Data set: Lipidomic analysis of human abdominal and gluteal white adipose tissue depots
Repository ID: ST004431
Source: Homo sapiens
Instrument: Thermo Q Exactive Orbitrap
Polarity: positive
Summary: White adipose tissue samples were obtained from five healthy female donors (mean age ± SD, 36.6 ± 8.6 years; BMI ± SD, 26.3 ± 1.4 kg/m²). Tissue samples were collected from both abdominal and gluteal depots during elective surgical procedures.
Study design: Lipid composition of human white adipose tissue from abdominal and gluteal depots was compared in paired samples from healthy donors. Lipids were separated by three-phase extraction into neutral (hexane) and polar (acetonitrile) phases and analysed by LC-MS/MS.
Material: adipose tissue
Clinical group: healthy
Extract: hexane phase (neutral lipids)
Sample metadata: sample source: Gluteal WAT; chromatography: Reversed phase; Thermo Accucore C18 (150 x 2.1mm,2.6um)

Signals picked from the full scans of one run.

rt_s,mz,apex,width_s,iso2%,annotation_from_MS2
388,503.3292,1.3e7,11,-,
388,548.3872,4.8e6,11,-,
388,520.3557,3.9e6,11,-,
388,525.3111,1.6e6,8,-,
401,312.3264,1.6e6,19,-,
409,433.3320,2.6e6,32,4,
409,455.3139,2.1e6,29,4,
412,488.3955,6.5e6,37,5,
412,493.3508,4.0e6,37,5,
412,516.4268,2.8e6,37,6,C29H54O6 [M+NH4]+
422,776.2332,7.2e6,13,56,
422,552.1977,1.6e6,27,31,
425,647.4230,1.8e6,11,-,
435,492.4053,1.1e7,37,6,C30H54NO4+
435,448.3508,8.0e6,40,-,
438,469.3295,2.3e7,37,5,
438,485.3035,5.0e6,24,6,
449,469.3651,1.9e6,14,-,
449,429.3734,1.7e6,14,-,C29H49O2+
457,447.3476,2.6e7,40,-,
457,461.3633,2.7e6,32,-,
465,483.3452,3.1e6,32,5,
481,516.4267,9.8e6,24,6,C29H54O6 [M+NH4]+
481,521.3819,6.1e6,21,6,C29H54O6 [M+Na]+
481,544.4579,2.9e6,24,7,
481,537.3560,1.9e6,21,9,
484,850.2520,7.2e6,11,65,
489,429.3733,2.8e6,19,5,C29H49O2+
494,626.2163,2.2e6,16,38,
500,553.3910,1.8e6,19,6,
502,531.4087,1.9e6,21,7,
505,950.8033,2.2e6,13,20,
505,955.7584,1.6e6,13,21,
518,1194.8209,4.5e6,11,32,
542,924.2712,6.2e6,13,79,
558,544.4582,8.8e6,19,6,C31H58O6 [M+NH4]+
558,549.4136,5.5e6,19,6,C31H58O6 [M+Na]+
558,572.4893,2.1e6,21,7,
558,565.3874,1.5e6,19,9,
564,700.2351,2.3e6,13,47,
569,536.1664,9.2e6,11,31,
569,452.3631,3.5e6,13,5,
569,429.3734,2.4e6,16,-,C29H49O2+
572,430.3807,5.3e6,13,5,
585,385.3471,3.1e6,13,-,
601,998.2905,5.5e6,13,88,
622,490.4264,3.4e6,16,6,alpha-TOCHOPHERYL ACETATE; C31H52O3 [M+NH4]+
622,369.3521,1.6e6,13,-,
630,774.2529,2.1e6,11,51,
636,685.4351,6.9e7,19,11,
636,708.5113,5.1e7,21,13,
636,701.4092,1.2e7,21,14,
636,726.4617,4.7e6,16,15,
636,572.4887,1.9e6,19,11,TG 30:0; C33H62O6 [M+NH4]+
638,663.4543,4.3e8,13,11,Tris(2;4-di-tert-butylphenyl)phosphate; C42H63O4P [M+H]+
638,680.4802,3.1e8,13,11,
638,723.5104,1.6e7,13,16,
638,764.5736,3.6e6,16,19,
638,607.3896,1.6e6,11,-,
638,753.4234,1.5e6,11,-,
638,736.5421,1.5e6,19,16,
641,610.1846,3.0e7,13,35,
641,694.4955,6.4e6,21,10,
660,1072.3091,4.8e6,11,99,
668,537.3957,1.8e7,16,4,
668,532.4406,8.8e6,13,4,
668,560.4715,3.1e6,16,5,
668,515.4137,2.8e6,13,-,
668,553.3697,2.5e6,16,11,
697,848.2733,1.6e6,13,68,
706,684.2038,4.3e7,13,51,
706,537.5362,8.7e6,13,8,
706,559.5180,5.8e6,13,7,
716,1146.3284,3.8e6,13,-,
721,679.4317,1.1e7,11,11,
721,724.4893,5.0e6,11,14,
721,717.3874,2.9e6,11,15,
724,589.4811,4.0e6,13,8,C35H66O5 [M+Na]+
724,584.5258,3.0e6,13,7,DG 32:1; C35H66O5 [M+NH4]+
729,383.2044,3.4e6,381,-,
732,636.5571,8.7e6,13,10,DG 36:3; C39H70O5 [M+NH4]+
732,641.5122,5.4e6,13,10,
737,610.5416,7.3e6,13,-,
737,615.4968,5.6e6,13,9,
740,624.2371,8.1e6,13,41,
777,548.5045,3.8e7,13,8,
777,569.4335,1.2e7,13,8,
777,553.4595,3.2e6,13,9,
777,576.5354,3.1e6,13,9,
777,475.4151,2.6e6,13,-,
780,758.2222,4.4e7,11,60,
802,565.5676,1.5e7,13,8,
802,587.5494,7.1e6,13,8,
802,610.6255,1.8e6,13,-,
804,638.5726,1.3e7,13,10,DG 36:2; C39H72O5 [M+NH4]+
804,643.5278,1.0e7,13,9,
804,659.5018,1.6e6,13,-,C39H72KO5+
807,662.5723,2.2e6,13,17,C41H76NO5+
807,667.5278,1.5e6,13,19,
810,617.5123,1.7e7,11,9,C37H70NaO5+
810,612.5571,1.3e7,11,9,DG 34:1; C37H70O5 [M+NH4]+
810,633.4859,2.7e6,11,-,
817,698.2559,1.3e7,13,51,
828,391.2846,5.5e6,412,-,
831,680.5834,3.0e6,19,15,TG 38:2; C41H74O6 [M+NH4]+
839,654.5677,2.6e6,27,11,TG 36:1; C39H72O6 [M+NH4]+
839,659.5232,1.5e6,16,-,
844,766.6562,1.6e6,24,16,
847,706.5986,1.8e6,27,-,TG 40:3; C43H76O6 [M+NH4]+
849,832.2408,3.7e7,11,66,
852,647.4593,1.7e8,13,11,
852,680.5824,3.5e6,13,-,TG 38:2; C41H74O6 [M+NH4]+
887,772.2748,1.1e7,13,60,
892,656.5829,1.9e6,19,11,TG 36:0; C39H74O6 [M+NH4]+
895,593.5989,5.1e6,13,9,
895,615.5807,2.8e6,13,10,
908,906.2599,4.2e7,13,81,
911,739.5851,3.6e6,24,15,
914,734.6299,5.3e6,24,22,TG 42:3; C45H80O6 [M+NH4]+
916,708.6143,7.9e6,32,16,TG 40:2; C43H78O6 [M+NH4]+
916,713.5695,5.0e6,32,11,C43H78O6 [M+Na]+
916,760.6456,3.1e6,22,26,TG 44:4; C47H82O6 [M+NH4]+
916,765.6010,2.0e6,22,13,
922,682.5990,9.4e6,14,11,TG 38:1; C41H76O6 [M+NH4]+
922,687.5542,5.8e6,14,11,C41H76O6 [M+Na]+
922,606.6193,3.3e6,14,10,C40H80NO2+
927,786.6616,1.9e6,40,-,TG 46:5; C49H84O6 [M+NH4]+
933,413.2666,4.0e6,199,-,
949,846.2938,7.7e6,11,66,
959,838.7477,1.7e6,43,19,
965,980.2779,5.0e7,11,90,
965,715.5846,1.2e7,19,11,C43H80O6 [M+Na]+
965,731.5586,2.3e6,19,17,
967,710.6295,2.2e7,35,14,TG 40:1; C43H80O6 [M+NH4]+
967,812.6770,1.8e6,43,-,TG 48:6; C51H86O6 [M+NH4]+
970,684.6138,1.0e7,19,11,TG 38:0; C41H78O6 [M+NH4]+
970,689.5691,5.0e6,19,15,C41H78NaO6+
973,862.7493,5.9e6,38,-,C53H100NO7+
973,867.7043,4.9e6,24,-,
973,757.5743,3.1e6,30,16,
976,736.6452,3.4e7,27,15,
976,762.6607,2.9e7,35,20,TG 44:3; C47H84O6 [M+NH4]+
976,741.6003,1.5e7,30,14,
976,767.6158,1.3e7,35,14,C47H84NaO6+
976,914.7802,4.5e6,52,-,
976,919.7359,3.3e6,52,-,
976,783.5903,2.8e6,35,17,
978,836.7334,2.7e6,38,-,
978,841.6881,2.0e6,27,-,
978,906.7746,1.6e6,24,24,
984,888.7648,6.7e6,43,-,C55H102NO7+
984,893.7201,5.1e6,46,-,C55H98NaO7+
989,788.6763,3.2e7,19,17,TG 46:4; C49H86O6 [M+NH4]+
989,793.6315,1.3e7,19,16,C49H86NaO6+
989,809.6059,2.9e6,19,21,
994,838.6917,2.1e6,19,-,
997,814.6919,2.8e7,22,-,TG 48:5; C51H88O6 [M+NH4]+
997,819.6471,1.2e7,22,17,C51H88NaO6+
997,835.6214,3.1e6,22,-,
997,634.6499,2.2e6,11,-,C42H84NO2+
1000,864.7077,2.5e6,19,-,
1003,812.6765,3.0e6,16,-,TG 48:6; C51H86O6 [M+NH4]+
1003,817.6320,1.5e6,16,-,C51H86O6 [M+Na]+
1005,920.3112,5.0e6,11,73,
1005,724.6450,4.4e6,22,13,TG 41:1; C44H82O6 [M+NH4]+
1008,729.6003,2.1e6,22,13,
1011,776.6760,4.1e6,49,-,TG 45:3; C48H86O6 [M+NH4]+
1011,781.6317,2.0e6,30,15,
1011,698.6291,1.7e6,19,12,C42H84NO6+
1011,536.4376,1.5e6,14,-,
1014,750.6606,4.6e6,41,-,TG 43:2; C46H84O6 [M+NH4]+
1014,755.6159,2.3e6,33,14,C46H84O6 [M+Na]+
1016,1054.2965,5.5e7,11,101,
1019,897.7489,6.8e6,27,16,
1019,845.6625,6.2e6,38,20,C53H90O6 [M+Na]+
1019,893.7978,6.0e6,46,-,
1019,861.6363,1.5e6,38,-,
1022,699.5956,4.7e6,14,12,
1022,897.6939,3.9e6,14,-,
1022,869.7192,3.8e6,38,-,
1022,721.5774,2.5e6,11,-,
1025,866.7780,5.1e6,27,19,
1025,871.6780,3.8e6,32,-,
1025,871.7339,3.3e6,19,17,
1027,840.7072,1.4e7,57,-,TG 50:6; C53H90O6 [M+NH4]+
1030,921.7509,8.2e6,19,-,
1033,769.6317,3.2e7,32,15,
1033,916.7958,1.7e7,19,-,
1033,785.6063,6.2e6,29,15,
1033,802.6915,4.2e6,30,-,TG 47:4; C50H88O6 [M+NH4]+
1033,838.7480,2.0e6,29,-,
1035,828.7068,2.2e6,51,-,TG 49:5; C52H90O6 [M+NH4]+
1038,738.6612,1.7e8,16,14,
1038,743.6162,2.3e7,16,14,
1038,895.7355,1.3e7,21,-,
1038,767.6872,6.3e6,32,3,C46H91N2O6+
1038,759.5902,3.5e6,16,17,
1038,493.4254,1.7e6,19,-,
1038,911.7109,1.7e6,21,-,
1041,790.6921,2.7e8,21,16,TG 46:3; C49H88O6 [M+NH4]+
1041,890.7805,3.4e7,21,-,C55H100O7 [M+NH4]+
1041,795.6470,3.3e7,27,16,C49H88O6 [M+Na]+
1041,811.6218,6.3e6,27,19,
1041,826.6904,1.8e6,13,-,
1041,863.6348,1.5e6,16,-,
1046,764.6767,2.1e8,32,15,
1046,712.6455,5.7e7,16,12,TG 40:0; C43H82O6 [M+NH4]+
1046,717.6006,5.8e6,16,12,C43H82O6 [M+Na]+
1048,816.7078,2.4e8,34,18,
1048,864.7647,9.2e6,34,-,C53H98O7 [M+NH4]+
1048,800.6764,5.4e6,11,-,C50H90NO6+
1054,837.6380,5.7e6,34,20,
1054,995.3316,3.0e6,10,66,
1054,994.3298,3.0e6,10,-,
1056,842.7233,2.0e8,29,-,TG 50:5; C53H92O6 [M+NH4]+
1056,821.6627,2.7e7,34,18,C51H90O6 [M+Na]+
1056,847.6784,2.3e7,29,-,
1056,880.7157,1.3e7,13,23,
1056,863.6536,4.8e6,29,-,
1056,854.7235,2.4e6,55,-,TG 51:6; C54H92O6 [M+NH4]+
1056,904.7946,1.9e6,45,-,
1059,906.8096,1.6e6,24,-,
1062,868.7390,1.8e8,42,-,
1062,1128.3165,5.1e7,13,-,
1064,866.7236,1.9e7,21,-,TG 52:7; C55H92O6 [M+NH4]+
1064,890.6715,2.8e6,34,-,
1064,860.7332,1.8e6,26,-,
1064,923.7095,1.7e6,34,-,
1067,918.7541,1.6e7,34,-,TG 56:9; C59H96O6 [M+NH4]+
1070,892.7386,2.0e7,42,-,TG 54:8; C57H94O6 [M+NH4]+
1070,840.7081,2.0e7,13,-,TG 50:6; C53H90O6 [M+NH4]+
1070,845.6652,2.9e6,13,-,
1072,894.7545,1.4e8,37,22,
1072,778.6926,3.6e7,26,16,TG 45:2; C48H88O6 [M+NH4]+
1075,752.6768,3.0e7,16,14,TG 43:1; C46H86O6 [M+NH4]+
1075,899.7095,2.0e7,26,21,
1075,757.6322,4.8e6,16,15,C46H86NaO6+
1075,915.6834,4.7e6,26,-,
1075,886.7467,2.1e6,45,-,
1077,804.7083,4.4e7,21,16,TG 47:3; C50H90O6 [M+NH4]+
1077,944.7700,1.2e7,21,-,TG 58:10; C61H98O6 [M+NH4]+
1077,920.8247,1.0e7,16,18,
1077,809.6637,6.9e6,18,15,
1077,835.6788,4.0e6,26,18,C52H92O6 [M+Na]+
1080,726.6611,9.5e6,16,16,TG 41:0; C44H84O6 [M+NH4]+
1080,923.7726,5.6e6,47,57,
1080,783.6479,5.2e6,26,14,C48H88O6 [M+Na]+
1080,949.7251,1.9e6,18,24,
1080,731.6170,1.5e6,13,-,
1083,873.6940,2.1e7,37,22,
1083,889.6685,4.6e6,34,-,
1085,894.8053,8.3e6,16,14,
1085,925.7238,3.1e6,26,-,
1085,861.6947,2.6e6,16,15,
1088,856.7389,1.9e7,29,-,TG 51:5; C54H94O6 [M+NH4]+
1088,897.7635,9.5e6,37,31,C56H101N2O6+
1088,906.7546,2.0e6,37,-,TG 55:8; C58H96O6 [M+NH4]+
1093,830.7234,2.7e7,34,21,TG 49:4; C52H92O6 [M+NH4]+
1093,882.7534,1.2e7,16,-,TG 53:6; C56H96O6 [M+NH4]+
1093,839.6517,7.5e6,29,22,
1093,968.7718,1.6e6,10,-,
1096,823.6782,4.5e7,29,18,C51H92O6 [M+Na]+
1096,891.6666,3.6e6,24,-,
1096,866.7778,2.6e6,24,-,
1096,862.7477,2.4e6,16,-,C53H100NO7+
1096,880.7382,2.3e6,34,-,
1098,797.6630,2.7e7,29,16,
1098,547.4722,5.7e6,26,-,C35H63O4+
1098,813.6374,4.8e6,13,22,
1098,792.6472,4.1e6,29,-,
1098,575.5040,2.6e6,13,-,
1098,932.8280,1.8e6,10,-,
1101,792.7083,7.6e8,29,16,TG 46:2; C49H90O6 [M+NH4]+
1101,493.4252,3.0e6,24,-,C31H57O4+
1101,874.7840,1.6e6,10,-,
1104,844.7390,9.7e8,34,19,TG 50:4; C53H94O6 [M+NH4]+
1104,849.6941,3.1e7,39,-,C53H94NaO6+
1104,865.6666,4.3e6,39,-,
1104,836.7345,2.8e6,16,-,
1104,519.4408,2.6e6,31,-,C33H60O5 [M+H-H2O]+
1104,917.6791,1.7e6,18,-,
1104,787.6229,1.5e6,24,-,
1106,818.7237,1.1e9,29,17,
1106,766.6926,4.0e8,18,14,TG 44:1; C47H88O6 [M+NH4]+
1106,918.8114,1.8e7,18,-,
1106,771.6472,1.3e7,18,13,C47H88O6 [M+Na]+
1106,844.6721,5.2e6,31,24,
1106,521.4567,5.2e6,24,7,C33H62O5 [M+H-H2O]+
1106,573.4877,2.7e6,21,-,
1106,549.4890,2.6e6,16,-,
1106,844.8473,1.9e6,34,-,
1109,818.8045,6.9e6,29,17,
1109,818.7876,4.2e6,26,-,
1109,766.7503,1.6e6,16,-,
1109,801.6941,1.5e6,24,-,
1112,818.6203,2.4e6,21,-,
1114,892.7964,1.8e7,16,-,C55H106NO7+
1114,495.4419,2.8e6,16,-,
1114,970.7851,2.6e6,18,-,C63H104NO6+
1114,545.4573,1.5e6,16,-,
1117,870.7547,8.5e8,37,-,TG 52:5; C55H96O6 [M+NH4]+
1117,740.6768,1.1e8,13,14,
1117,745.6315,4.2e6,16,18,
1117,944.7690,3.5e6,18,-,C61H102NO6+
1117,467.4098,1.5e6,26,-,C29H55O4+
1119,870.6668,5.8e6,37,-,
1119,870.6846,5.5e6,34,-,
1119,870.6409,2.0e6,34,-,
1119,587.5539,1.7e6,13,-,
1122,914.7812,2.5e6,18,49,
1122,853.7307,1.5e6,31,-,
1125,879.7434,1.6e6,16,-,
1125,827.7087,1.5e6,37,-,
1127,896.7699,8.0e8,18,20,TG 54:6; C57H98O6 [M+NH4]+
1127,901.7249,2.9e7,18,-,C57H98O6 [M+Na]+
1127,917.7009,4.3e6,18,-,
1127,969.7163,2.1e6,16,-,
1130,894.7547,8.1e7,16,-,
1130,946.7857,5.1e7,18,-,
1130,899.7128,3.2e6,18,-,
1130,756.7004,2.2e6,13,-,
1130,951.7375,1.8e6,21,-,
1132,888.7657,4.4e6,24,-,C55H98O7 [M+NH4]+
1135,875.7095,3.0e7,47,-,C55H96O6 [M+Na]+
1135,891.6852,5.1e6,42,-,
1135,943.6968,1.9e6,31,-,
1138,806.7242,1.6e8,26,17,TG 47:2; C50H92O6 [M+NH4]+
1138,920.7702,1.2e8,13,-,
1138,868.7394,4.1e7,13,-,TG 52:6; C55H94O6 [M+NH4]+
1138,811.6798,8.0e6,24,16,C50H92O6 [M+Na]+
1138,925.7245,6.0e6,13,-,
1138,972.7998,4.3e6,21,-,TG 60:10; C63H102O6 [M+NH4]+
1138,873.6936,1.8e6,13,-,C55H94NaO6+
1140,780.7085,9.8e7,16,15,TG 45:1; C48H90O6 [M+NH4]+
1143,832.7398,2.4e8,16,18,TG 49:3; C52H94O6 [M+NH4]+
1143,837.6944,1.3e7,16,13,
1143,908.7702,5.7e6,50,-,TG 55:7; C58H98O6 [M+NH4]+
1143,785.6627,5.5e6,16,13,C48H90NaO6+
1143,853.6673,1.7e6,16,-,C52H94KO6+
1145,900.7891,7.3e6,16,-,
1145,903.7331,5.6e6,16,-,
1145,912.7616,2.3e6,16,-,
1145,804.7789,1.7e6,13,-,
1148,858.7550,1.4e8,29,20,TG 51:4; C54H96O6 [M+NH4]+
1148,884.7703,7.2e7,18,21,
1148,863.7105,7.6e6,24,25,C54H96O6 [M+Na]+
1148,889.7267,4.2e6,18,15,
1151,948.8009,6.0e7,13,26,
1151,754.6926,2.5e7,13,13,TG 43:0; C46H88O6 [M+NH4]+
1151,927.7405,1.3e7,18,24,C59H100O6 [M+Na]+
1151,953.7547,2.9e6,10,20,
1151,943.7154,2.4e6,13,-,
1151,759.6496,1.6e6,10,-,
1153,922.7857,3.2e8,16,23,TG 56:7; C59H100O6 [M+NH4]+
1153,910.7850,6.2e6,21,-,TG 55:6; C58H100O6 [M+NH4]+
1153,934.7864,5.3e6,13,-,TG 57:8; C60H100O6 [M+NH4]+
1153,920.8252,2.5e6,21,-,
1153,974.8172,2.0e6,65,-,TG 60:9; C63H104O6 [M+NH4]+
1156,867.6823,7.1e6,13,27,
1156,919.6958,3.5e6,13,-,
1159,846.7554,2.2e9,29,18,TG 50:3; C53H96O6 [M+NH4]+
1159,851.7094,5.5e7,13,19,C53H96O6 [M+Na]+
1159,547.4728,8.1e6,24,-,C35H63O4+
1161,575.5038,9.2e6,21,7,C37H67O4+
1164,825.6945,2.1e7,18,15,C51H94O6 [M+Na]+
1164,521.4571,6.6e6,24,-,C33H61O4+
1164,603.5344,2.0e6,16,-,C39H72O5 [M+H-H2O]+
1166,872.7705,1.8e9,42,19,
1166,820.7399,1.2e9,29,17,TG 48:2; C51H94O6 [M+NH4]+
1166,855.7396,2.8e6,13,-,
1166,841.6663,2.1e6,34,-,
1169,601.5184,3.3e6,21,-,C39H70O5 [M+H-H2O]+
1169,548.4758,2.6e6,29,-,
1172,877.7853,1.7e6,39,-,
1174,898.7854,1.2e9,23,21,TG 54:5; C57H100O6 [M+NH4]+
1174,794.7241,5.3e8,16,16,
1174,549.4881,7.6e6,21,10,C35H65O4+
1174,799.6779,7.4e6,23,15,
1174,846.8231,7.4e6,31,-,
1174,573.4884,3.9e6,26,-,
1174,829.7280,2.9e6,21,-,C53H97O6+
1174,495.4408,2.5e6,23,-,C31H60O5 [M+H-H2O]+
1174,577.5203,2.3e6,10,-,
1177,903.7411,1.5e7,37,-,C57H100O6 [M+Na]+
1177,898.6932,8.2e6,23,-,
1177,898.7119,5.6e6,23,-,
1177,898.6664,3.0e6,21,-,
1177,898.9042,2.1e6,21,-,
1177,919.7179,1.8e6,39,-,
1185,523.4731,4.2e6,18,-,C33H64O5 [M+H-H2O]+
1187,768.7083,1.3e8,16,14,
1187,948.8013,4.1e7,16,-,
1187,884.7708,9.6e6,24,-,TG 53:5; C56H98O6 [M+NH4]+
1187,773.6678,3.3e6,13,-,
1187,599.5043,2.7e6,26,-,
1187,872.9095,2.2e6,13,-,
1187,874.8659,2.0e6,16,-,
1187,975.8146,1.7e6,18,-,
1190,877.7253,3.6e7,26,-,
1190,872.7014,8.9e6,23,28,
